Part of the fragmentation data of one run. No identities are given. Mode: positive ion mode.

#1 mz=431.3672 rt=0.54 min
45.045 : 100; 119.084 : 57; 167.069 : 16; 135.080 : 15; 115.074 : 11; 155.065 : 10; 46.048 : 9; 149.096 : 8; 181.125 : 8; 43.017 : 7; 311.293 : 6; 219.140 : 6; 278.135 : 6; 317.247 : 5; 414.186 : 5; 149.144 : 4; 147.063 : 4; 61.029 : 3; 89.058 : 3; 403.179 : 3; 186.152 : 2; 415.243 : 2; 155.094 : 1

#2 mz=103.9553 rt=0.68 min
60.081 : 100; 77.011 : 81; 45.034 : 24

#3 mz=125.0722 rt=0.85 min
42.022 : 100; 55.043 : 68; 98.057 : 36; 79.046 : 29; 82.045 : 28; 125.070 : 26; 58.055 : 20; 41.028 : 16; 108.990 : 14; 43.005 : 9; 55.073 : 4

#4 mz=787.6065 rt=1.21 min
184.073 : 100; 787.604 : 88; 185.076 : 12; 86.097 : 2; 186.077 : 1

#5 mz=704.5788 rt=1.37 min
184.073 : 100; 704.578 : 17; 185.076 : 14; 186.078 : 1; 686.563 : 1

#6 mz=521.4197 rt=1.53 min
184.072 : 100; 104.107 : 70; 185.074 : 13; 504.344 : 7; 105.109 : 6; 503.334 : 6; 86.096 : 4; 521.415 : 4; 124.998 : 3; 503.406 : 2; 133.086 : 2; 391.359 : 2; 123.116 : 1; 83.086 : 1; 69.070 : 1; 97.102 : 1; 55.054 : 1; 339.285 : 1; 45.034 : 1; 338.277 : 1; 87.044 : 1; 87.098 : 1; 60.081 : 1; 151.111 : 1; 301.288 : 1; 263.234 : 1; 67.054 : 1; 258.102 : 1

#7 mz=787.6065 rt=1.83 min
787.603 : 100; 184.073 : 97; 185.075 : 12; 86.096 : 2; 186.078 : 2

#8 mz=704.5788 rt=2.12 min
184.073 : 100; 704.578 : 23; 185.076 : 13; 686.570 : 2; 86.095 : 2

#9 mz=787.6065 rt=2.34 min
787.604 : 100; 184.073 : 96; 185.076 : 13; 186.077 : 2

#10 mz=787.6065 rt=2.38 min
787.604 : 100; 184.073 : 93; 185.076 : 11; 186.077 : 2; 86.097 : 1

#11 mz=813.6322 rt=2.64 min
184.073 : 100; 185.076 : 8; 125.000 : 3; 86.096 : 2; 186.077 : 1; 60.081 : 1; 187.078 : 1

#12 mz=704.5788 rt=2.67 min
184.073 : 100; 704.577 : 20; 185.076 : 11; 686.566 : 1; 186.075 : 1

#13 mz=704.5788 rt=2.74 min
184.073 : 100; 704.578 : 23; 185.076 : 15; 186.078 : 1; 86.096 : 1

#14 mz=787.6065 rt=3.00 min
787.604 : 100; 184.073 : 88; 185.076 : 11; 186.077 : 2; 86.096 : 1

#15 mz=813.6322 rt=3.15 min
184.073 : 100; 185.075 : 9; 186.079 : 1; 86.097 : 1

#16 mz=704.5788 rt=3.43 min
184.073 : 100; 185.076 : 19; 704.576 : 19; 60.080 : 2; 86.096 : 1; 186.076 : 1

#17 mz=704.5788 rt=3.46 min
184.073 : 100; 704.579 : 24; 185.077 : 16; 686.569 : 1; 104.107 : 1

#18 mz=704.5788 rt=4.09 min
184.073 : 100; 704.577 : 19; 185.076 : 17; 186.078 : 1; 686.567 : 1; 124.999 : 1

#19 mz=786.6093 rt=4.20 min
786.601 : 100; 184.073 : 93; 185.076 : 3; 86.097 : 1

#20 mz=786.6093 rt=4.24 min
786.602 : 100; 184.073 : 94; 185.076 : 3; 86.097 : 1

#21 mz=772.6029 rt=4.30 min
184.073 : 100; 772.597 : 57; 185.078 : 4; 125.000 : 1; 86.096 : 1

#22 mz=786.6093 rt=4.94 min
786.600 : 100; 184.073 : 95; 185.076 : 2; 86.097 : 1

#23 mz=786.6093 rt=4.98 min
786.601 : 100; 184.073 : 96; 185.076 : 3; 86.096 : 2

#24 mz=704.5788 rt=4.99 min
184.073 : 100; 704.577 : 23; 185.076 : 15; 186.077 : 1

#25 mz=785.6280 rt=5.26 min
184.073 : 100; 185.076 : 5; 86.096 : 1

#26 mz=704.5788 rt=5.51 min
184.073 : 100; 704.577 : 22; 185.076 : 15

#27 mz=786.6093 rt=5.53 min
184.073 : 100; 786.601 : 63; 185.076 : 4

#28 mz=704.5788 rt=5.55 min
184.073 : 100; 704.576 : 25; 185.076 : 15; 186.078 : 1; 86.096 : 1

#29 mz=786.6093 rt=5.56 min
184.073 : 100; 786.603 : 59; 185.075 : 5; 86.096 : 2

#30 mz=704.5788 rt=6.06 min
184.073 : 100; 704.576 : 24; 185.076 : 16; 86.096 : 1; 686.567 : 1; 186.077 : 1

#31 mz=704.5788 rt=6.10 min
184.073 : 100; 704.577 : 22; 185.076 : 16; 186.077 : 1; 686.568 : 1; 86.096 : 1

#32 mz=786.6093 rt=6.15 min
184.073 : 100; 786.602 : 55; 185.075 : 6; 86.096 : 1

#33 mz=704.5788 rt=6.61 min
184.073 : 100; 704.577 : 23; 185.076 : 16; 186.078 : 1; 86.097 : 1

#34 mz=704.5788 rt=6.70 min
184.073 : 100; 704.577 : 23; 185.076 : 15; 186.078 : 1

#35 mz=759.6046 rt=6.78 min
184.072 : 100; 185.076 : 8; 86.096 : 1; 124.999 : 1

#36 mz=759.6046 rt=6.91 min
184.073 : 100; 185.077 : 6; 86.096 : 1

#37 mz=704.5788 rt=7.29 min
184.073 : 100; 704.577 : 23; 185.076 : 15; 86.096 : 1

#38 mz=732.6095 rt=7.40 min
184.073 : 100; 732.608 : 28; 185.076 : 13; 86.096 : 2; 714.592 : 1; 104.106 : 1

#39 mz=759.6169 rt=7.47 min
184.073 : 100; 185.075 : 6

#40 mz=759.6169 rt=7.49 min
184.073 : 100; 185.076 : 6; 86.096 : 2; 186.078 : 1

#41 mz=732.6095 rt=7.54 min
184.073 : 100; 732.608 : 27; 185.076 : 17; 186.080 : 2; 104.106 : 2; 86.097 : 1; 714.596 : 1

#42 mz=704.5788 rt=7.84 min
184.073 : 100; 704.577 : 23; 185.076 : 16; 186.077 : 1; 86.096 : 1

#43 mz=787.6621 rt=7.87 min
184.073 : 100; 787.666 : 33; 185.075 : 5; 86.096 : 1

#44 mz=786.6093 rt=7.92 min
184.073 : 100; 786.601 : 53; 185.075 : 6; 86.097 : 2; 186.077 : 1

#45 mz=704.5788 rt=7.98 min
184.073 : 100; 704.576 : 21; 185.076 : 15; 186.078 : 1

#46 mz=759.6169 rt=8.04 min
184.073 : 100; 185.076 : 7; 86.096 : 2; 104.107 : 1

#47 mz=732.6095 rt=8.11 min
184.073 : 100; 732.607 : 24; 185.075 : 13; 186.076 : 1

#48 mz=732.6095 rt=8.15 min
184.072 : 100; 732.608 : 29; 185.076 : 20; 186.077 : 3; 714.589 : 2; 125.000 : 1

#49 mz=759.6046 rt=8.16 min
184.073 : 100; 185.076 : 5; 86.096 : 2

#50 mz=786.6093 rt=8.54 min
184.073 : 100; 786.602 : 51; 185.075 : 3; 86.097 : 2

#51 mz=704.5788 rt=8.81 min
184.072 : 100; 704.576 : 19; 185.076 : 14; 86.097 : 1

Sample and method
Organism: Homo sapiens
Instrument: 6545 Q-TOF LC/MS
Dose: 15 uL injection
Study: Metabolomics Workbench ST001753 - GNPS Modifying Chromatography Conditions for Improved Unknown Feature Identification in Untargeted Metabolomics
